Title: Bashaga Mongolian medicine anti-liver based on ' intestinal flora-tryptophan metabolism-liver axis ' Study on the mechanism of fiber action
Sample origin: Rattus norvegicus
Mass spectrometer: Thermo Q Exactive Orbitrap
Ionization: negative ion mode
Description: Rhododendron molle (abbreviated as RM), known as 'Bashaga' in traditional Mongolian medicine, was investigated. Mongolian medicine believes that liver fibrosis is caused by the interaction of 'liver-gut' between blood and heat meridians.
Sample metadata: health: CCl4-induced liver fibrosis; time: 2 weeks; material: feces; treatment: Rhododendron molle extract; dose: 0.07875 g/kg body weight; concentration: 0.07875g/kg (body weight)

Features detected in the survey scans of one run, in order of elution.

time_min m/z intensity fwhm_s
7.72 498.2975 3.7e4 13
7.72 178.9480 3.6e4 30
7.72 563.3583 3.2e4 15
7.72 716.3694 2.9e4 11
7.76 725.3960 3.2e5 9
7.76 475.3063 2.0e5 13
7.76 241.1806 1.8e5 9
7.76 225.9261 1.7e5 52
7.76 431.3167 1.2e5 24
7.76 163.9278 1.1e5 78
7.76 314.2335 9.8e4 11
7.76 158.9775 9.6e4 63
7.76 487.3060 6.9e4 26
7.76 179.8409 5.2e4 20
7.76 370.2962 5.0e4 9
7.76 211.9460 4.8e4 39
7.76 192.9581 4.5e4 50
7.76 373.2382 3.6e4 20
7.76 332.1739 3.5e4 28
7.76 226.8690 2.9e4 15
7.79 279.2328 3.8e5 9
7.79 323.2226 2.5e5 11
7.79 580.3280 1.4e5 17
7.79 511.2728 5.4e4 17
7.79 569.4055 4.9e4 15
7.79 178.8331 4.0e4 76
7.83 270.2075 3.4e5 9
7.83 493.3169 2.4e5 11
7.83 242.9432 6.0e4 41
7.83 495.2784 5.5e4 41
7.83 477.2851 4.0e4 9
7.83 178.8423 3.1e4 20
7.86 612.2605 4.0e5 9
7.86 469.2964 2.1e5 11
7.86 640.2552 2.0e5 9
7.86 686.2604 1.6e5 9
7.86 625.3085 1.3e5 9
7.86 676.3050 1.0e5 7
7.86 590.3463 8.5e4 15
7.86 445.3326 8.2e4 26
7.86 519.3328 7.1e4 43
7.86 494.3569 3.4e4 15
7.90 315.2541 2.7e5 9
7.90 434.0701 2.2e5 11
7.90 291.1967 2.0e5 15
7.90 623.3227 1.8e5 11
7.90 439.2849 9.8e4 7
7.90 505.3172 7.3e4 20
7.90 500.3125 5.5e4 26
7.90 365.2696 4.7e4 13
7.90 427.2517 4.4e4 9
7.90 534.1166 3.4e4 13
7.94 471.3113 4.0e5 17
7.94 453.3011 3.7e5 11
7.94 207.9179 1.8e5 113
7.94 215.8680 1.3e5 26
7.94 226.8235 5.0e4 35
7.97 245.8945 4.5e5 65
7.97 507.3326 3.0e5 15
7.97 659.5100 2.9e5 13
7.97 255.8220 2.3e5 69
7.97 219.8449 1.9e5 63
7.97 207.8361 1.9e5 89
7.97 221.8419 1.4e5 48
7.97 127.8690 1.1e5 39
7.97 257.2121 8.8e4 17
7.97 161.8488 6.4e4 11
7.97 209.8332 5.4e4 83
7.97 477.3061 5.2e4 13
7.97 182.9185 4.0e4 39
7.97 198.8077 3.9e4 30
7.97 242.8872 3.7e4 20
8.01 429.2970 5.5e5 11
8.01 517.3147 3.4e5 9
8.01 512.3228 2.2e5 9
8.01 549.2526 2.0e5 9
8.01 125.8720 1.5e5 48
8.01 548.3414 1.4e5 9
8.01 534.3053 1.3e5 9
8.01 336.8587 8.7e4 65
8.01 407.2110 8.3e4 11
8.01 247.8921 6.9e4 63
8.01 240.9017 6.1e4 11
8.01 565.2836 5.6e4 9
8.01 463.3790 5.3e4 17
8.01 343.2851 3.6e4 13
8.01 207.9305 3.4e4 46
8.01 353.2002 3.4e4 35
8.01 454.3255 3.2e4 28
8.01 223.8390 3.1e4 15
8.01 246.8640 3.0e4 15
8.05 557.4419 1.4e5 9
8.05 536.3703 9.3e4 9
8.05 163.8459 5.4e4 78
8.05 699.9135 4.2e4 22
8.05 538.2137 3.2e4 13
8.08 433.3322 5.2e5 11
8.08 576.3330 5.0e5 7
8.08 501.3221 4.9e5 9
8.08 616.1578 3.6e5 7
8.08 618.1542 3.4e5 7
8.08 438.2997 2.4e5 9
8.08 205.8390 2.1e5 85
8.08 441.1927 2.0e5 22
8.08 469.3323 1.7e5 7
8.08 546.2819 1.4e5 11
8.08 458.1832 1.3e5 22
8.08 584.2434 1.2e5 7
8.08 578.2190 1.2e5 13
8.08 591.2914 1.1e5 13
8.08 555.2418 9.9e4 9
8.08 540.3539 9.5e4 17
8.08 593.3152 7.9e4 13
8.08 343.2489 6.7e4 13
8.08 557.2735 6.5e4 13
8.08 551.3005 6.4e4 11
8.08 519.1358 6.3e4 20
8.08 622.2669 6.2e4 9
8.08 459.3487 6.1e4 20
8.08 362.8752 5.7e4 98
8.08 157.8619 5.5e4 100
8.08 160.9344 5.2e4 26
8.08 535.3277 4.0e4 26
8.12 405.3008 5.7e5 11
8.12 601.2468 2.2e5 9
8.12 489.3222 2.1e5 9
8.12 289.1810 2.0e5 9
8.12 725.3957 1.7e5 9
8.12 224.8264 1.3e5 80
8.12 451.3066 9.2e4 72
8.12 585.2747 8.3e4 13
8.12 435.3117 7.6e4 17
8.12 639.3955 4.6e4 20
8.16 504.2708 4.2e5 9
8.16 536.2083 3.4e5 9
8.16 521.2607 1.7e5 9
8.16 513.2885 1.1e5 24
8.16 724.9092 8.3e4 46
8.16 443.3160 8.1e4 26
8.16 587.3591 6.6e4 9
8.16 515.3042 5.2e4 17
8.16 232.8584 4.5e4 63
8.16 653.4629 4.2e4 33
8.16 234.8553 3.9e4 35
8.16 469.2576 3.4e4 15
8.19 221.1542 1.8e5 9
8.19 493.3537 1.6e5 13
8.19 447.3481 1.0e5 15
8.19 683.3850 9.5e4 15
8.19 259.8161 7.2e4 80
8.19 425.2910 4.8e4 20
8.19 159.8591 3.1e4 9
8.23 461.3274 4.7e5 11
8.23 418.2632 3.8e5 13
8.23 451.3434 3.0e5 11
8.23 353.2697 2.5e5 17
8.23 489.3583 1.7e5 15
8.23 525.3205 1.5e5 11
8.23 582.1970 1.1e5 11
8.23 371.1530 8.5e4 13
8.23 269.2124 6.7e4 13
8.26 583.3361 5.1e5 11
8.26 698.9102 3.3e5 48
8.26 634.3337 2.7e5 11
8.26 506.3248 2.6e5 11
8.26 556.3174 2.5e5 11
8.26 638.2761 2.3e5 9
8.26 385.2363 2.0e5 6
8.26 623.4526 1.9e5 117
8.26 505.3536 1.7e5 102
8.26 445.3324 1.5e5 17
8.26 621.4367 1.5e5 63
8.26 568.2174 1.3e5 6
8.26 700.9071 1.2e5 50
8.26 361.2386 1.1e5 15
8.26 321.2105 1.0e5 70
8.26 551.3953 9.6e4 85
8.26 506.3567 9.3e4 20
8.26 550.3849 8.3e4 15
8.26 666.2705 8.1e4 6
8.26 570.2147 7.5e4 9
8.26 532.9252 7.5e4 56
8.26 258.9158 7.5e4 54
8.26 341.2153 6.7e4 11
8.26 167.8358 5.9e4 30
8.26 226.9088 5.6e4 41
8.26 439.3793 4.5e4 69
8.26 176.0344 4.5e4 28
8.26 182.8960 3.9e4 22
8.26 235.1006 3.8e4 13
8.26 441.3009 3.4e4 15
8.30 417.3010 3.3e5 9
8.30 373.2380 2.6e5 7
8.30 503.3382 1.9e5 11
8.30 421.2961 1.5e5 9
8.30 448.3026 1.3e5 13
8.30 479.1543 9.3e4 9
8.30 437.3122 9.2e4 9
8.30 218.8759 7.4e4 98
8.30 339.2536 6.2e4 13
8.30 169.8331 6.1e4 43
8.30 468.2978 6.1e4 22
8.30 492.3418 5.7e4 15
8.30 293.2490 4.7e4 15
8.30 134.8956 4.6e4 24
8.30 377.2707 4.6e4 11
8.30 173.8304 3.8e4 26
8.30 547.3635 3.8e4 35
8.33 561.3277 4.1e5 9
8.33 576.3330 3.3e5 13
8.33 247.1701 1.9e5 7
8.33 606.1714 1.8e5 9
8.33 399.2539 1.8e5 9
8.33 655.4788 1.6e5 37
8.33 216.8803 1.3e5 24
8.33 629.1979 8.9e4 9
8.33 493.3002 8.1e4 22
8.33 426.1020 7.3e4 26
8.33 411.8812 4.3e4 15
8.33 551.3013 3.5e4 17
8.33 534.9222 3.3e4 13
8.33 432.3195 3.1e4 13
8.37 293.2123 3.2e5 22
8.37 419.2801 2.5e5 9
8.37 521.3482 1.6e5 17
8.37 347.2591 1.5e5 15
8.37 511.3045 1.3e5 30
8.37 265.2172 1.0e5 13
8.37 449.1272 9.1e4 24
8.37 410.3276 9.0e4 11
8.37 541.3247 7.2e4 9
8.37 177.8439 6.5e4 30
8.37 598.2992 5.8e4 26
8.37 434.1337 5.7e4 24
8.37 389.9215 3.6e4 30
8.41 471.3480 3.6e5 9
8.41 495.3149 2.4e5 13
8.41 469.2586 5.9e4 9
8.41 535.2738 5.1e4 43
8.41 841.2731 3.2e4 22
8.44 335.2203 3.0e5 6
8.44 616.1583 1.7e5 13
8.44 455.2415 9.5e4 15
8.44 521.2914 8.3e4 17
8.44 413.1636 7.7e4 9
8.44 174.8285 6.6e4 30
8.44 319.2277 5.9e4 24
8.44 439.2158 5.3e4 11
8.44 343.2853 4.3e4 11
8.48 463.3433 3.2e5 30
8.48 429.3006 2.6e5 11
8.48 464.3151 2.1e5 11
8.48 536.1319 2.0e5 6
8.48 593.3151 1.5e5 13
8.48 504.3098 1.4e5 9
8.48 538.1288 1.3e5 9
8.48 475.2156 1.3e5 6
8.48 297.2295 1.3e5 11
8.48 618.1547 1.2e5 9
8.48 297.2601 9.5e4 17
8.48 504.2180 8.5e4 9
8.48 619.4207 5.5e4 83
8.48 497.3483 3.4e4 17
8.52 458.0852 4.5e5 13
8.52 380.1659 4.4e5 24
8.52 416.1428 4.0e5 11
8.52 255.1964 3.7e5 9
8.52 482.1460 2.0e5 9
8.52 426.1713 1.8e5 11
8.52 562.2239 1.7e5 11
8.52 439.2853 1.6e5 9
8.52 155.8645 1.6e5 93
8.52 433.2181 1.5e5 13
8.52 465.1560 1.3e5 11
8.52 427.2011 1.2e5 20
8.52 442.1659 1.1e5 24
8.52 425.1088 1.1e5 24
8.52 440.1501 8.8e4 17
8.52 381.2049 7.6e4 13
8.52 179.8409 7.3e4 30
8.52 438.1716 7.2e4 13
8.52 395.1736 7.1e4 9
8.52 398.2906 6.9e4 15
8.52 553.3167 6.5e4 11
8.52 396.1607 6.4e4 20
8.52 543.0988 6.3e4 11
8.52 333.2201 5.2e4 9
8.52 387.1394 5.2e4 20
8.52 476.3460 5.1e4 50
8.52 401.1638 4.9e4 9
8.52 467.1560 4.6e4 15
8.52 332.1741 3.8e4 28
8.55 451.3429 4.1e5 11
8.55 281.1579 4.1e5 7
8.55 607.3308 2.7e5 15
8.55 601.4109 2.4e5 9
8.55 267.1425 2.1e5 7
8.55 432.1372 1.8e5 24
8.55 473.3272 1.8e5 9
8.55 530.2864 1.7e5 11
8.55 462.0791 1.4e5 22
8.55 497.0937 9.5e4 11
8.55 445.1742 8.3e4 22
8.55 547.2764 8.3e4 11
8.55 495.3693 7.5e4 13
8.55 481.2599 6.8e4 17
8.55 552.3986 5.2e4 30
8.55 414.1582 4.7e4 17
8.55 411.3477 4.7e4 50
8.55 533.1428 3.2e4 9
8.55 473.2904 3.0e4 22
8.59 284.2232 3.8e5 9
8.59 444.3116 2.1e5 9
8.59 461.3639 1.8e5 13
8.59 483.3117 1.8e5 13
8.59 285.2435 1.6e5 13
8.59 512.3705 1.6e5 9
8.59 513.2889 1.3e5 15
8.59 277.1443 1.3e5 11
8.59 379.2158 6.6e4 22
8.59 329.2155 6.4e4 37
8.59 709.4015 6.3e4 13
8.59 491.3742 5.7e4 39
8.59 331.2047 5.4e4 9
8.59 353.2005 5.0e4 20
8.59 539.3037 4.3e4 11
8.59 275.9059 3.8e4 46
8.59 699.9124 3.6e4 24
8.62 363.2752 4.6e5 9
8.62 470.3118 3.8e5 9
8.62 532.1814 2.6e5 9
8.62 443.2934 2.3e5 9
8.62 410.3275 1.8e5 9
8.62 534.1780 1.6e5 9
8.62 337.2384 1.5e5 15
8.62 453.3216 1.1e5 15
8.62 478.3620 1.0e5 17
8.62 215.8680 9.2e4 33
8.62 217.8651 8.0e4 30
8.62 445.2928 6.5e4 22
8.62 119.9063 5.6e4 61
8.62 467.2826 5.4e4 15
8.62 229.9157 5.1e4 26
8.62 533.2578 4.9e4 9
8.62 225.8969 3.9e4 22
8.62 123.9008 3.7e4 15
8.62 321.2435 3.5e4 17
8.62 557.2733 3.3e4 11
8.66 475.3273 2.9e5 7
8.66 419.3165 6.0e4 17
8.66 345.2452 4.7e4 13
8.66 411.8807 4.1e4 26
8.66 492.1090 3.8e4 69
8.66 460.3516 3.7e4 15
8.66 525.3792 3.4e4 45
8.66 361.1877 3.0e4 15
8.70 592.3619 5.5e5 9
8.70 604.1947 4.6e5 9
8.70 568.2174 4.2e5 9
8.70 570.2142 2.6e5 9
8.70 625.4684 1.5e5 37
8.70 173.9253 1.4e5 33
8.70 608.1884 1.4e5 7
8.70 379.2855 6.9e4 11
8.70 610.3369 5.2e4 11
8.70 535.3100 4.5e4 13
8.70 421.2962 4.5e4 9
8.70 409.2957 3.7e4 17
8.70 231.9432 3.2e4 28
8.73 564.3328 3.0e5 11
8.73 389.2697 2.0e5 20
8.73 550.3517 1.6e5 11
8.73 235.9258 7.1e4 20
8.73 375.1847 6.5e4 13
8.73 394.8906 4.9e4 61
8.73 441.3007 4.6e4 9
8.73 446.3354 4.0e4 20
8.73 547.3635 3.9e4 20
8.73 182.9186 3.2e4 13
8.73 163.9125 3.2e4 58
8.73 176.0344 3.1e4 24
8.73 165.8935 3.0e4 20
8.73 511.2732 2.9e4 30
8.77 243.1963 5.5e5 11
8.77 552.3675 2.9e5 11
8.77 578.3267 1.3e5 11
8.77 365.2370 1.2e5 11
8.77 129.9351 8.3e4 63
8.77 565.3744 7.2e4 9
8.81 487.3059 6.3e4 9
8.81 374.1322 4.2e4 28
8.81 367.2310 3.6e4 39
8.81 215.0011 3.6e4 37
8.81 505.3012 3.6e4 13
8.81 492.3095 3.2e4 13
8.84 477.1948 5.7e5 6
8.84 450.2685 4.0e5 9
8.84 445.2571 3.8e5 6
8.84 462.2474 2.9e5 6
8.84 502.1346 2.4e5 6
